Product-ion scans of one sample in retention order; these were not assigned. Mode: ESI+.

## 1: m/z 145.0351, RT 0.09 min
#m/z, I
56.9652, 34
84.9597, 999
97.0075, 62
102.9702, 241
120.9807, 81
121.9661, 197
122.0192, 866

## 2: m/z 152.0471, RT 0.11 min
#m/z, I
58.0655, 170
59.0733, 229
70.9419, 90
82.0137, 12
84.9596, 36
86.9925, 15
88.0042, 44
88.0232, 12
88.9524, 20
92.9496, 14
97.0095, 36
100.0243, 84
102.9482, 19
105.0031, 22
108.1482, 8
110.0079, 14
111.9682, 164
113.9634, 22
115.9638, 11
118.0345, 48
120.0336, 10
128.0192, 148
129.0202, 48
129.9785, 80
130.0162, 12
141.9589, 12
146.0301, 16
147.0316, 10
152.0471, 999

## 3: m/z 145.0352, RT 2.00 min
#m/z, I
84.9597, 774
86.0966, 42
97.0076, 71
102.9702, 180
120.9808, 68
121.9661, 133
122.0192, 999

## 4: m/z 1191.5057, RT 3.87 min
#m/z, I
126.0219, 296
159.1171, 59
199.1481, 60
208.0639, 135
209.1326, 128
213.1641, 84
227.1432, 171
227.1794, 61
319.2420, 221
337.2524, 515
343.1660, 104
344.1723, 290
345.1763, 119
462.2672, 999
463.2691, 90
480.2769, 290
498.2868, 118
593.3315, 60
594.3349, 83

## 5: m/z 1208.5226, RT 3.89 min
#m/z, I
86.0968, 38
126.0222, 318
159.1172, 52
208.0642, 59
209.1325, 108
213.1634, 40
227.1434, 133
319.2409, 205
337.2521, 512
462.2679, 999
463.2722, 140
480.2792, 259
498.2873, 246
516.2938, 96

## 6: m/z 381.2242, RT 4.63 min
#m/z, I
67.0543, 7
70.0653, 11
72.0809, 21
79.0543, 9
81.0700, 15
93.0696, 15
95.0854, 8
103.0429, 9
109.1009, 9
116.0698, 9
149.0961, 9
220.2549, 9
362.2842, 10
381.2235, 999

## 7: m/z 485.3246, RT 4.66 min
#m/z, I
81.0698, 314
93.0698, 222
95.0854, 537
105.0700, 162
107.0853, 420
109.0649, 161
109.1013, 377
111.0804, 479
119.0853, 340
121.1011, 276
123.0801, 100
131.0853, 195
133.1008, 387
135.0805, 155
135.1169, 228
145.1010, 386
147.1167, 341
149.1327, 333
157.1009, 206
159.1168, 536
161.1325, 439
163.1482, 176
171.1163, 190
173.1326, 599
175.1480, 337
185.1324, 229
187.1483, 258
189.1268, 147
189.1634, 208
199.1478, 97
201.1633, 376
213.1629, 93
215.1427, 95
215.1798, 98
233.1528, 166
485.3196, 999

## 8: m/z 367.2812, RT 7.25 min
#m/z, I
80.9478, 28
90.9764, 118
162.9978, 17
367.2815, 999

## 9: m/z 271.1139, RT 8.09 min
#m/z, I
53.9733, 50
79.0541, 59
80.9480, 58
135.0030, 247
140.0684, 61
184.8889, 141
239.2843, 62
271.1148, 999

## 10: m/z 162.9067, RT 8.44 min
#m/z, I
77.9180, 190
90.9766, 775
105.0333, 999
113.9639, 381
116.0704, 407
133.8783, 248

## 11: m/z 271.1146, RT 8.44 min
#m/z, I
57.0703, 77
82.9451, 77
135.0029, 100
184.8886, 527
186.1020, 51
217.2208, 57
230.1402, 97
271.1150, 999

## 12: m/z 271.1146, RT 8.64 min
#m/z, I
68.0278, 39
71.0857, 56
124.0870, 66
135.0024, 88
162.9976, 81
184.8888, 562
271.1152, 999

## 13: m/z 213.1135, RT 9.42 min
#m/z, I
52.0356, 18
83.0856, 36
88.0757, 36
89.0601, 22
119.0609, 28
129.0472, 27
130.0863, 46
145.0422, 50
163.1619, 23
171.0854, 25
205.0741, 24
213.1132, 999

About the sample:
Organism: Mus musculus
Acquired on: Q Exactive
Preparation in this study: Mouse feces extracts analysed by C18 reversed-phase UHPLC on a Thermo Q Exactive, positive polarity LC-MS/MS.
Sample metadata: material: feces; medium: normal chow diet; genotype: wild type
Project: SEED - Fpr1
Tags: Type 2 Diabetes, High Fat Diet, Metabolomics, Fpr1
